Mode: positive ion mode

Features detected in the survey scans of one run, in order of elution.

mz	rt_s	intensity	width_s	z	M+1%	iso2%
297.084	701	2.2e1	14	-	-	-
105.962	701	7.1e0	12	-	-	-
113.014	702	1.5e1	11	-	-	-
128.033	702	1.0e1	11	-	-	-
112.516	702	1.0e1	10	-	-	-
128.950	702	8.1e0	7	-	-	-
313.906	703	1.2e1	8	-	-	-
136.971	703	6.1e0	6	-	-	-
223.987	704	1.3e1	12	-	-	-
126.965	704	1.1e1	6	-	-	-
174.957	704	9.1e0	13	-	-	-
100.614	704	8.1e0	8	-	-	-
281.049	705	1.5e1	8	-	-	-
146.954	705	9.4e0	11	-	-	-
184.925	706	1.8e1	12	-	-	-
185.984	706	1.2e1	15	-	-	-
101.097	706	7.1e0	7	-	-	-
114.962	707	2.1e1	6	-	-	-
250.863	708	1.8e1	14	-	-	-
179.074	708	7.3e0	5	-	-	-
131.970	708	6.1e0	12	-	-	-
103.963	709	1.2e1	11	-	-	-
100.822	709	7.1e0	9	-	-	-
250.859	710	2.1e1	14	-	-	-
245.880	710	2.0e1	5	-	-	-
100.069	712	9.0e0	9	-	-	-
109.512	713	6.1e0	8	-	-	-
124.963	714	1.2e1	3	-	-	-
106.516	714	8.1e0	9	-	-	-
155.972	714	8.1e0	19	-	-	-
178.992	714	7.1e0	20	-	-	-
142.990	715	3.0e1	15	-	-	-
135.968	715	2.2e1	18	-	-	-
103.959	715	1.2e1	12	-	-	-
704.508	715	6.1e0	6	-	-	-
119.957	716	2.1e1	7	-	-	-
181.926	716	1.9e1	42	-	-	-
106.905	716	1.4e1	7	-	-	-
109.512	716	6.1e0	8	-	-	-
185.919	717	2.4e1	31	-	-	-
113.015	717	2.1e1	5	-	-	-
101.718	717	5.1e0	11	-	-	-
241.882	718	2.6e1	20	-	-	-
102.505	718	1.9e1	34	-	-	-
183.929	718	1.4e1	8	-	-	-
158.000	718	1.1e1	13	-	-	-
616.458	719	1.8e1	9	-	-	-
391.275	719	1.5e1	13	-	-	-
156.989	719	1.5e1	10	-	-	-
100.147	719	1.0e1	10	-	-	-
142.987	720	3.0e1	11	-	-	-
116.969	720	1.6e1	10	-	-	-
511.374	720	1.1e1	7	-	-	-
179.068	720	8.1e0	11	-	-	-
154.969	721	2.3e1	15	-	-	-
111.520	721	2.1e1	7	-	-	-
293.886	721	1.9e1	13	-	-	-
189.928	721	1.3e1	11	-	-	-
108.907	721	1.1e1	6	-	-	-
298.082	721	7.1e0	6	-	-	-
114.959	722	2.1e1	15	-	-	-
100.076	722	1.6e1	6	-	-	-
144.963	722	1.3e1	8	-	-	-
133.929	723	6.1e0	10	-	-	-
295.892	724	1.1e1	6	-	-	-
100.961	725	2.7e1	11	-	-	-
149.934	725	2.6e1	8	-	-	-
187.923	726	2.9e1	51	-	-	-
108.964	726	9.1e0	13	-	-	-
110.976	726	9.1e0	26	-	-	-
100.274	726	9.1e0	11	-	-	-
102.087	726	7.1e0	7	-	-	-
101.181	726	6.1e0	8	-	-	-
153.960	727	1.8e1	24	-	-	-
189.923	727	1.4e1	13	-	-	-
106.906	727	1.2e1	9	-	-	-
223.988	729	2.0e1	6	-	-	-
147.931	730	2.7e1	13	-	-	-
154.965	730	2.1e1	12	-	-	-
252.859	730	1.5e1	12	-	-	-
185.993	730	9.1e0	9	-	-	-
103.961	731	1.1e1	16	-	-	-
246.878	731	9.2e0	13	-	-	-
181.922	732	1.5e1	17	-	-	-
284.914	732	1.3e1	9	-	-	-
111.970	732	7.1e0	10	-	-	-
142.993	733	2.8e1	6	-	-	-
156.985	733	1.3e1	9	-	-	-
124.962	733	1.2e1	27	-	-	-
137.964	734	2.8e1	39	-	-	-
241.880	734	2.7e1	11	-	-	-
174.957	734	1.2e1	14	-	-	-
100.958	735	2.4e1	9	-	-	-
297.084	735	1.8e1	8	-	-	-
128.954	735	1.2e1	13	-	-	-
149.932	736	2.6e1	11	-	-	-
184.922	736	1.8e1	21	-	-	-
130.963	736	1.0e1	7	-	-	-
108.907	736	1.0e1	8	-	-	-
118.960	737	1.2e1	18	-	-	-
100.434	737	1.1e1	8	-	-	-
128.029	737	7.1e0	13	-	-	-
161.965	738	7.1e0	19	-	-	-
291.889	739	2.0e1	16	-	-	-
484.385	740	1.5e1	7	-	-	-
146.962	740	8.5e0	7	-	-	-
171.149	740	7.0e0	8	-	-	-
135.968	741	2.8e1	11	-	-	-
106.516	742	7.1e0	7	-	-	-
223.059	742	7.1e0	10	-	-	-
241.886	743	2.4e1	12	-	-	-
127.971	744	5.1e0	9	-	-	-
101.104	745	1.6e1	7	-	-	-
124.958	745	1.2e1	9	-	-	-
108.960	745	9.1e0	11	-	-	-
112.961	746	1.4e1	5	-	-	-
281.039	746	7.9e0	8	-	-	-
178.986	747	1.0e1	19	-	-	-
252.851	749	1.6e1	8	-	-	-
103.962	749	1.3e1	20	-	-	-
109.970	749	1.3e1	13	-	-	-
155.967	749	6.1e0	12	-	-	-
111.518	750	2.3e1	7	-	-	-
149.933	750	2.1e1	5	-	-	-
111.968	750	1.3e1	8	-	-	-
183.918	750	8.1e0	14	-	-	-
223.989	751	1.6e1	9	-	-	-
113.015	751	1.1e1	3	-	-	-
108.963	751	1.0e1	19	-	-	-
100.958	752	2.7e1	12	-	-	-
313.908	752	1.2e1	14	-	-	-
128.953	752	1.1e1	12	-	-	-
183.959	752	9.5e0	24	-	-	-
159.963	753	1.2e1	8	-	-	-
298.084	753	9.1e0	8	-	-	-
135.970	754	2.1e1	11	-	-	-
556.433	754	8.1e0	7	-	-	-
146.957	754	6.1e0	8	-	-	-
185.926	755	1.6e1	7	-	-	-
128.029	755	1.4e1	17	-	-	-
106.906	755	1.1e1	16	-	-	-
185.986	755	1.1e1	8	-	-	-
147.938	756	3.0e1	14	-	-	-
297.079	756	3.0e1	13	-	-	-
276.044	756	2.5e1	6	-	-	-
111.520	756	2.4e1	5	-	-	-
102.010	756	1.2e1	14	-	-	-
389.106	756	9.1e0	6	-	-	-
272.880	756	8.1e0	9	-	-	-
396.328	756	8.1e0	9	-	-	-
276.053	757	2.1e1	11	-	-	-
184.924	757	1.7e1	12	-	-	-
185.983	757	1.6e1	5	-	-	-
281.051	757	1.4e1	9	-	-	-
100.344	757	6.1e0	13	-	-	-
241.884	758	2.5e1	17	-	-	-
184.923	758	2.1e1	26	-	-	-
186.926	758	1.2e1	13	-	-	-
100.236	758	1.1e1	5	-	-	-
109.965	758	9.1e0	10	-	-	-
133.929	758	9.1e0	12	-	-	-
396.322	758	6.1e0	11	-	-	-
119.957	759	2.0e1	23	-	-	-
223.987	759	1.6e1	5	-	-	-
112.963	760	1.0e1	12	-	-	-
109.514	760	1.0e1	5	-	-	-
172.982	760	7.1e0	8	-	-	-
247.876	760	5.1e0	11	-	-	-
246.878	760	4.1e0	6	-	-	-
111.522	762	2.1e1	7	-	-	-
108.515	762	1.9e1	48	-	-	-
102.508	762	1.3e1	12	-	-	-
484.377	762	8.1e0	8	-	-	-
258.888	762	6.1e0	6	-	-	-
284.904	763	9.1e0	9	-	-	-
149.932	765	2.2e1	8	-	-	-
125.967	765	1.1e1	9	-	-	-
147.931	767	2.4e1	11	-	-	-
113.014	767	1.4e1	12	-	-	-
112.958	767	8.1e0	8	-	-	-
102.964	767	8.1e0	10	-	-	-
154.966	768	2.1e1	13	-	-	-
137.961	769	2.2e1	7	-	-	-
291.879	770	1.7e1	9	-	-	-
102.092	770	1.2e1	16	-	-	-
109.972	770	8.1e0	8	-	-	-
201.974	770	7.1e0	6	-	-	-
293.885	771	1.7e1	10	-	-	-
189.928	771	1.0e1	8	-	-	-
161.968	771	8.9e0	13	-	-	-
144.957	771	8.1e0	7	-	-	-
297.076	772	1.3e1	7	-	-	-
116.966	772	1.1e1	10	-	-	-
137.965	773	2.0e1	15	-	-	-
106.905	774	8.7e0	8	-	-	-
252.856	775	1.3e1	14	-	-	-
124.963	775	1.1e1	16	-	-	-
572.438	775	5.1e0	9	-	-	-
102.505	776	2.5e1	9	-	-	-
125.962	776	1.1e1	11	-	-	-
